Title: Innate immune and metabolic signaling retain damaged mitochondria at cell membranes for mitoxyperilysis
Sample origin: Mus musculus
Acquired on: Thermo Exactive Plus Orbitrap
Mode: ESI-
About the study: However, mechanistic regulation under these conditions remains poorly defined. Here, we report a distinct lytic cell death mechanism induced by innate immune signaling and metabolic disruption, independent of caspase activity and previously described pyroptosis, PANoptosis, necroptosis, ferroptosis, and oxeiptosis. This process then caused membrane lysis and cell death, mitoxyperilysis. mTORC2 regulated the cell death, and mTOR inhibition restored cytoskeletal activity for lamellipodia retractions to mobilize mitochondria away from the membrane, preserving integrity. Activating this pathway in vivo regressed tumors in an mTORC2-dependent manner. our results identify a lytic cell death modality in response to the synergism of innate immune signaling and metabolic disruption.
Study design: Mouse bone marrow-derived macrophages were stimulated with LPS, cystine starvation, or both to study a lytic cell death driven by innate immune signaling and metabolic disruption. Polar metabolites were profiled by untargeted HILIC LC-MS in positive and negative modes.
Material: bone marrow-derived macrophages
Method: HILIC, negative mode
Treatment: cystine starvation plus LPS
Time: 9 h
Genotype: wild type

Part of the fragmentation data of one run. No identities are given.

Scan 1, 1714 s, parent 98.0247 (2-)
51.9632: 0.005
69.0338: 0.005
79.9048: 0.005
87.6665: 0.006
98.0247: 1.000
102.6317: 0.006
106.6250: 0.005
111.1759: 0.007

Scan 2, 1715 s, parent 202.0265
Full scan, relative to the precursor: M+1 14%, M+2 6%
59.0133: 1.000
60.0166: 0.114
158.0362: 0.060
202.0271: 0.051

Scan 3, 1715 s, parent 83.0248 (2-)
53.9777: 0.029
54.4931: 0.024
56.2573: 0.027
65.0140: 0.203
65.7689: 0.024
65.9981: 0.038
66.8009: 0.027
67.4449: 0.026
68.0011: 0.045
68.8453: 0.027
71.4549: 0.030
77.8686: 0.027
81.0344: 0.031
83.0248: 1.000
89.7493: 0.028
102.0344: 0.031

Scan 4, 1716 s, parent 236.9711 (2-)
59.0133: 0.251
176.9711: 0.176
194.9817: 1.000

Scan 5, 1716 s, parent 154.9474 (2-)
51.3670: 0.010
59.0132: 0.029
63.3706: 0.010
63.5216: 0.010
69.4259: 0.009
72.9926: 0.020
77.0112: 0.010
77.3253: 0.010
77.8682: 0.010
84.0450: 0.016
99.6508: 0.012
103.9942: 0.010
104.3950: 0.012
108.2585: 0.012
114.5377: 0.011
132.2535: 0.011
154.9474: 1.000
157.9721: 0.014
160.7518: 0.012
168.9158: 0.013
172.9581: 0.075

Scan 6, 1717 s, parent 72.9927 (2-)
55.4645: 0.008
61.2160: 0.008
67.5430: 0.008
67.8533: 0.008
68.6835: 0.009
72.9927: 1.000
75.2879: 0.008
77.1761: 0.010

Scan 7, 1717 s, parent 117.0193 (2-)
73.0291: 1.000
99.0087: 0.093
117.0193: 0.254

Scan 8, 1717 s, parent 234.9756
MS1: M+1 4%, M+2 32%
59.0133: 1.000
131.9726: 0.109
175.9624: 0.078

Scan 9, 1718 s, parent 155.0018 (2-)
53.8923: 0.116
54.1521: 0.107
59.0132: 0.307
61.4081: 0.094
61.6907: 0.098
62.4033: 0.102
64.4551: 0.104
65.2103: 0.100
90.8339: 0.125
100.5307: 0.113
117.6238: 0.114
121.8215: 0.118
128.0355: 0.114
132.8017: 0.133
172.9578: 1.000

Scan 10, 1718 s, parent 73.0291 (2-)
56.6096: 0.008
57.3793: 0.009
58.3414: 0.008
64.3700: 0.008
67.7109: 0.009
71.0624: 0.009
73.0291: 1.000
77.5590: 0.009

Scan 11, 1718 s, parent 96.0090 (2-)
50.0029: 0.075
50.8013: 0.048
50.8661: 0.044
52.0185: 0.334
55.2532: 0.065
56.5036: 0.048
56.8263: 0.055
57.6712: 0.053
67.3502: 0.051
68.0137: 0.320
72.2351: 0.047
77.9692: 0.533
87.0188: 0.057
91.8535: 0.052
96.0090: 1.000
102.3043: 0.048
104.4701: 0.049

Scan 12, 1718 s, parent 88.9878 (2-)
59.0132: 1.000
60.9925: 0.424
72.8244: 0.042
88.9879: 0.195
91.1424: 0.042
